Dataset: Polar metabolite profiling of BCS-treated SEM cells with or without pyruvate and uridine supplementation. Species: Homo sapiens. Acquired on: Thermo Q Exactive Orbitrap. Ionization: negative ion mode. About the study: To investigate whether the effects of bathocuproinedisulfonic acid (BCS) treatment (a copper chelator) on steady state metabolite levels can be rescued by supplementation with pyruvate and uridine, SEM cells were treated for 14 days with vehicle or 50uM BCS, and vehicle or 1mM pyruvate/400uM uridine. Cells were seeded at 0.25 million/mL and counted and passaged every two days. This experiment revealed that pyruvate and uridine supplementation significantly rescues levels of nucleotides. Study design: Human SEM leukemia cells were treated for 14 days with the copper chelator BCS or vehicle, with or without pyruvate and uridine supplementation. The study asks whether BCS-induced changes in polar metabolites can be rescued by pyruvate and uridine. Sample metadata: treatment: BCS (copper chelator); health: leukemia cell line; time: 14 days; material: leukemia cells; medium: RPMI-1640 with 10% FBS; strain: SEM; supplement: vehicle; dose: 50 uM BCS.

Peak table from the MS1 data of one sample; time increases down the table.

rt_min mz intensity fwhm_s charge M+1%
16.18 173.957 6.3e4 221 - -
16.21 154.947 1.9e5 255 - -
16.21 112.988 1.1e5 5 - -
16.24 110.025 2.9e5 25 - -
16.29 121.029 5.7e5 28 - -
16.29 87.045 2.9e5 19 - -
16.29 93.019 5.5e4 9 - -
16.31 112.988 1.2e5 12 - -
16.44 87.045 3.1e5 11 - -
16.52 328.925 1.6e5 165 - -
16.52 129.019 5.0e5 12 - -
16.52 80.965 3.2e5 47 - -
16.55 121.029 5.4e5 9 - -
16.65 87.045 2.7e5 8 - -
16.68 121.029 6.0e5 38 - -
16.70 115.076 6.5e5 260 - -
16.70 199.097 6.0e4 311 - -
16.76 129.019 5.0e5 11 - -
16.76 110.025 3.2e5 41 - -
16.76 250.948 1.2e5 144 - -
16.86 180.958 6.5e4 201 - -
16.89 112.988 1.0e5 6 - -
16.89 314.886 7.3e4 144 - -
16.91 87.045 2.8e5 13 - -
17.04 112.988 1.0e5 9 - -
17.12 80.965 3.0e5 20 - -
17.23 129.019 4.6e5 30 - -
17.23 156.943 6.6e4 212 - -
17.28 121.029 5.4e5 11 - -
17.28 254.919 7.3e4 77 - -
17.30 172.970 1.0e5 130 - -
17.33 99.009 3.0e5 61 - -
17.36 80.965 3.1e5 13 - -
17.36 154.960 6.9e4 100 - -
17.36 100.040 5.8e4 314 - -
17.38 204.913 7.0e4 91 - -
17.49 129.019 4.4e5 14 - -
17.51 394.965 9.5e5 30 1 16
17.51 94.993 2.4e5 106 - -
17.56 244.906 7.2e4 42 - -
17.56 80.965 3.2e5 77 - -
17.58 310.877 7.3e4 22 - -
17.59 127.004 1.3e5 8 - -
17.64 135.030 6.7e5 116 - -
17.64 121.029 6.0e5 16 - -
17.64 129.019 4.5e5 60 - -
17.64 134.046 5.5e4 269 - -
17.71 438.929 7.5e4 7 - -
17.72 110.025 3.4e5 59 - -
17.72 767.417 1.5e5 6 - -
17.72 124.001 1.3e5 8 - -
17.72 140.966 5.7e4 8 - -
17.74 266.929 1.1e5 13 - -
17.74 213.186 9.2e4 314 - -
17.74 122.972 8.9e4 6 - -
17.74 789.742 8.1e4 6 - -
17.74 103.040 5.9e4 9 - -
17.74 313.917 5.5e4 4 - -
17.77 162.951 2.1e5 19 - -
17.77 163.014 1.0e5 4 - -
17.77 91.639 9.9e4 6 - -
17.77 139.001 6.8e4 6 - -
17.77 133.087 5.8e4 316 - -
17.77 103.413 5.7e4 6 - -
17.79 200.957 1.2e5 13 - -
17.79 163.061 9.9e4 321 - -
17.79 115.003 9.2e4 9 - -
17.79 363.886 8.3e4 12 - -
17.81 372.894 1.4e5 34 - -
17.82 140.934 1.8e5 10 - -
17.82 162.969 1.3e5 9 - -
17.82 456.834 5.8e4 9 - -
17.84 286.890 5.9e5 27 - -
17.84 352.862 4.8e5 23 - -
17.84 150.962 3.6e5 32 - -
17.84 122.972 2.2e5 12 - -
17.84 354.860 1.9e5 19 - -
17.84 220.919 1.3e5 16 - -
17.84 102.990 1.3e5 25 - -
17.84 315.902 7.8e4 7 - -
17.84 460.825 7.0e4 12 - -
17.84 314.918 5.9e4 6 - -
17.84 608.790 5.9e4 3 - -
17.87 526.828 9.8e5 19 - -
17.87 246.898 7.0e5 19 - -
17.87 180.926 6.8e5 23 - -
17.87 164.964 6.3e5 31 - -
17.87 392.855 4.4e5 20 - -
17.87 124.001 3.0e5 18 - -
17.87 182.923 2.8e5 25 - -
17.87 188.930 2.6e5 10 - -
17.87 288.887 2.2e5 22 - -
17.87 498.818 1.8e5 15 - -
17.87 394.852 1.8e5 19 - -
17.87 84.991 1.8e5 19 - -
17.87 697.108 1.2e5 12 - -
17.87 388.887 1.1e5 6 - -
17.87 294.769 1.1e5 8 - -
17.87 400.657 1.1e5 22 - -
17.87 74.962 8.7e4 12 - -
